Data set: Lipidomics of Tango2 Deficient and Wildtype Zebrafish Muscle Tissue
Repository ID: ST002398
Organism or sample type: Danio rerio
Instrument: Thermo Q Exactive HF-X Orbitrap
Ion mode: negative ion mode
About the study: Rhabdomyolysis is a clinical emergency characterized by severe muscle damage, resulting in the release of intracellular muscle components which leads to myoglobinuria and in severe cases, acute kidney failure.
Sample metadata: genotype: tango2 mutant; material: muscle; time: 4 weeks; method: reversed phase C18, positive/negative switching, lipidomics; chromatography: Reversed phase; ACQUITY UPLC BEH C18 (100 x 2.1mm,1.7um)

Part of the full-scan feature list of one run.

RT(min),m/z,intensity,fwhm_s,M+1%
16.59,461.0031,3.6e5,20,-
16.59,440.9975,2.5e5,13,-
16.59,461.7927,2.0e5,22,-
16.61,554.8416,2.8e5,24,-
16.61,203.9410,1.9e5,8,-
16.63,473.2833,3.1e5,63,-
16.63,235.9261,2.8e5,23,-
16.68,207.8366,6.4e5,297,-
16.68,261.7753,2.9e5,16,-
16.68,297.1531,2.6e5,12,-
16.68,396.8791,2.2e5,50,-
16.68,539.0315,1.9e5,19,-
16.70,1466.9798,2.6e5,14,-
16.70,365.0034,2.3e5,26,-
16.70,373.0096,1.8e5,9,-
16.73,423.0069,2.5e5,13,-
16.73,861.0548,2.3e5,22,-
16.78,862.6335,6.1e5,10,-
16.78,444.1070,2.5e5,85,-
16.78,872.9279,2.5e5,23,-
16.78,390.8710,2.0e5,10,-
16.78,323.0124,1.9e5,20,-
16.80,862.5862,6.7e5,10,-
16.80,301.6871,4.6e5,10,-
16.80,519.0261,2.1e5,13,-
16.83,835.5364,2.7e5,118,-
16.83,361.0092,2.2e5,19,-
16.85,913.9749,5.0e5,10,74
16.85,846.0829,3.8e5,12,-
16.85,747.6190,2.1e5,15,-
16.85,389.0048,1.7e5,22,-
16.85,246.9999,1.5e5,10,-
16.87,471.0253,2.6e5,30,-
16.87,204.9894,2.4e5,33,-
16.87,254.9865,2.4e5,22,-
16.87,218.9892,2.4e5,10,-
16.87,813.0714,2.3e5,26,-
16.90,202.9395,3.9e5,70,-
16.90,1017.8423,2.9e5,47,-
16.90,434.0264,2.4e5,23,-
16.90,673.4843,2.1e5,15,-
16.90,406.9958,1.5e5,10,-
16.92,325.1846,6.2e5,341,-
16.92,1210.2451,3.6e5,13,108
16.92,861.6256,2.4e5,7,-
16.92,435.0076,1.8e5,7,-
16.95,927.9886,4.5e5,14,-
16.95,266.1515,3.5e5,123,-
16.95,245.0797,2.6e5,39,-
16.97,560.0421,2.7e5,90,-
16.97,1451.9987,1.8e5,22,-
16.99,888.0644,3.7e5,157,-
16.99,320.9966,2.2e5,20,-
17.02,1566.9718,3.0e5,36,-
17.02,1011.8780,2.3e5,16,84
17.02,326.1880,1.8e5,19,-
17.04,311.1686,5.0e5,266,-
17.04,481.0096,3.1e5,50,-
17.04,203.9409,2.2e5,42,-
17.04,218.8900,1.9e5,57,-
17.04,322.9934,1.6e5,14,-
17.07,746.6146,6.8e5,172,-
17.07,204.9402,5.6e5,150,-
17.07,863.6164,3.6e5,39,-
17.07,460.1552,3.4e5,88,-
17.07,266.9866,3.0e5,77,-
17.07,886.9439,2.5e5,25,-
17.07,228.9895,2.4e5,43,-
17.07,1466.9771,2.1e5,14,-
17.09,762.6021,4.0e5,68,-
17.09,263.7724,2.4e5,40,-
17.09,385.0095,2.1e5,35,-
17.09,323.0127,1.7e5,9,-
17.09,316.9847,1.4e5,6,-
17.11,1180.2314,5.1e5,10,-
17.11,446.1033,2.1e5,32,-
17.14,1181.2355,6.9e5,9,-
17.14,218.8951,6.1e5,41,-
17.14,719.5894,2.4e5,29,-
17.14,440.9971,2.4e5,12,-
17.16,301.6739,4.0e5,12,-
17.16,411.0060,3.1e5,62,-
17.16,248.9219,2.7e5,15,-
17.16,264.9905,2.2e5,65,-
17.16,250.9944,2.0e5,14,-
17.19,324.9908,2.0e5,23,-
17.19,381.0155,1.6e5,12,-
17.21,846.0822,2.5e5,26,-
17.21,1666.9643,2.4e5,13,-
17.21,396.8788,2.3e5,20,-
17.21,736.5872,2.2e5,22,-
17.21,432.1235,1.8e5,13,-
17.26,609.5596,2.1e5,15,-
17.28,207.1389,5.3e5,161,-
17.28,913.9728,3.2e5,19,-
17.28,813.0723,2.2e5,14,-
17.28,246.9997,1.8e5,17,-
17.28,415.0179,1.8e5,7,-
17.31,297.1530,2.6e5,9,-
17.31,204.9892,2.4e5,13,-
17.31,379.0004,2.3e5,7,-
17.31,862.5459,2.2e5,14,-
17.31,673.4842,1.8e5,10,-
17.33,496.1034,3.4e5,89,-
17.33,788.5470,3.3e5,54,-
17.33,420.9909,2.4e5,55,-
17.33,461.0030,2.3e5,42,-
17.33,878.0811,1.9e5,10,-
17.33,278.9870,1.4e5,16,-
17.35,536.7949,4.4e5,97,-
17.35,521.0218,3.0e5,48,-
17.35,491.0494,2.0e5,14,-
17.35,300.9910,1.7e5,14,-
17.35,436.0286,1.7e5,14,-
17.38,341.0035,2.6e5,36,-
17.38,248.9732,1.8e5,23,-
17.38,298.9934,1.7e5,9,-
17.40,956.0195,3.6e5,6,-
17.40,537.7938,3.1e5,36,-
17.40,418.0720,2.0e5,36,-
17.40,291.0062,1.9e5,13,-
17.43,261.7751,2.0e5,17,-
17.45,301.8632,3.0e5,39,-
17.45,226.9711,2.3e5,20,-
17.45,861.6210,2.1e5,19,-
17.45,813.0730,1.9e5,13,-
17.45,434.0259,1.9e5,13,-
17.45,218.9876,1.4e5,17,-
17.48,494.1066,7.2e5,42,-
17.48,863.5044,7.0e5,17,-
17.48,471.0246,2.3e5,12,-
17.50,492.1098,6.2e5,112,27
17.50,533.7993,3.3e5,182,-
17.50,281.0025,1.5e5,10,-
17.55,245.0795,2.2e5,34,-
17.57,701.5142,4.4e5,41,-
17.57,209.8337,2.4e5,64,-
17.57,921.1714,1.7e5,7,-
17.60,390.8707,3.1e5,67,-
17.60,481.0091,2.7e5,16,-
17.62,412.8524,4.0e5,35,-
17.62,794.0767,3.1e5,44,-
17.62,1466.9776,2.2e5,13,-
17.65,835.5360,3.1e5,54,-
17.65,861.0551,2.8e5,12,-
17.67,863.5027,5.3e5,12,-
17.67,367.9067,2.5e5,10,-
17.70,299.9191,3.1e5,128,-
17.72,545.1730,2.6e5,13,-
17.75,218.9054,5.9e5,21,-
17.75,753.5432,3.6e5,35,-
17.82,863.5539,7.3e5,29,-
17.82,301.6883,3.4e5,19,-
17.82,861.6172,2.6e5,16,-
17.82,232.9314,2.6e5,7,-
17.84,862.5291,2.5e5,10,-
17.87,862.6349,6.4e5,10,-
17.87,471.0244,2.1e5,15,-
17.89,218.8999,6.6e5,12,-
17.89,434.0257,2.5e5,37,-
17.89,365.0026,2.0e5,12,-
17.94,263.8895,5.8e5,31,-
17.94,218.9080,2.9e5,22,-
17.94,203.8316,1.9e5,18,-
17.96,823.0755,3.4e5,99,-
17.96,235.9260,2.9e5,66,-
17.96,332.1130,2.2e5,21,-
17.96,680.0279,1.9e5,9,-
17.99,411.0059,2.5e5,9,-
18.04,420.9903,2.2e5,15,-
18.09,861.6069,2.6e5,12,-
18.11,501.0152,3.1e5,72,-
18.11,217.8501,2.0e5,15,-
18.11,232.9317,2.0e5,10,-
18.14,744.5570,2.2e5,13,-
18.14,341.0028,2.1e5,22,-
18.16,319.7708,1.9e5,30,-
18.19,804.5781,4.7e5,21,-
18.26,431.0119,2.3e5,21,-
18.29,861.0566,2.2e5,13,-
18.31,325.1843,2.8e5,42,-
18.36,411.0060,2.6e5,16,-
18.39,491.0482,2.2e5,16,-
18.41,451.0179,2.5e5,51,-
18.41,220.8450,2.0e5,27,-
18.48,813.0721,2.7e5,37,-
18.48,1566.9710,2.7e5,65,-
18.48,431.0122,2.1e5,6,-
18.48,266.1512,2.1e5,12,-
18.48,440.9961,2.0e5,19,-
18.48,415.0164,2.0e5,40,-
18.48,299.9191,1.9e5,10,-
18.51,631.0473,1.6e5,12,-
18.53,796.0853,2.5e5,115,-
18.56,301.6876,3.7e5,6,-
18.61,219.8403,1.5e5,37,-
18.63,436.0274,2.6e5,71,-
18.63,230.9557,2.0e5,15,-
18.71,235.9259,2.5e5,21,-
18.71,361.0091,2.2e5,13,-
18.73,1566.9688,2.7e5,30,-
18.76,862.5434,2.1e5,15,-
18.76,434.0261,2.0e5,16,-
18.83,218.8975,4.7e5,16,-
18.85,861.6232,2.3e5,15,-
18.85,540.0371,2.0e5,18,-
18.88,861.0549,3.0e5,27,-
18.88,228.9691,2.1e5,59,-
18.92,341.0027,1.9e5,12,-
18.92,610.2080,1.4e5,7,-
18.95,301.6745,3.9e5,35,-
18.95,599.0492,1.7e5,13,-
18.95,440.9969,1.7e5,30,-
18.97,471.0242,2.3e5,76,-
18.97,332.9966,1.6e5,7,-
19.02,332.1130,2.1e5,45,-
19.02,320.9960,1.6e5,14,-
19.02,266.1515,1.5e5,13,-
19.07,235.9260,2.2e5,29,-
19.07,385.0089,1.6e5,23,-
19.19,387.0241,2.3e5,50,-
19.19,210.9495,2.2e5,44,-
19.21,680.0289,2.1e5,13,-
19.21,910.1423,2.1e5,13,-
19.24,420.9904,2.2e5,26,-
19.26,432.1236,2.1e5,22,-
19.26,540.0371,1.6e5,10,-
19.28,267.8480,1.8e5,27,-
19.31,218.9798,5.8e5,19,-
19.33,1007.2622,2.4e5,17,-
19.38,861.6253,2.5e5,29,-
19.38,344.9959,1.6e5,16,-
19.40,1566.9695,2.0e5,16,-
19.43,385.0082,1.2e5,13,-
19.45,864.5435,3.3e5,13,-
19.48,813.0723,2.5e5,39,-
19.50,225.8970,1.6e5,30,-
19.52,249.9783,1.5e5,16,-
19.52,415.0169,1.5e5,19,-
19.55,862.5441,2.9e5,13,-
19.55,669.0520,2.3e5,14,-
19.55,861.0554,2.2e5,24,-
19.55,397.2267,1.8e5,23,-
19.55,395.0107,1.2e5,9,-
19.57,229.8741,1.9e5,39,-
19.57,405.0155,1.8e5,20,-
19.60,539.7882,2.1e5,9,-
19.60,491.0489,2.0e5,23,-
19.64,1566.9702,2.2e5,10,-
19.64,837.0915,2.0e5,20,-
19.67,341.0029,1.6e5,9,-
19.76,481.0090,2.5e5,50,-
19.88,680.0288,1.6e5,11,-
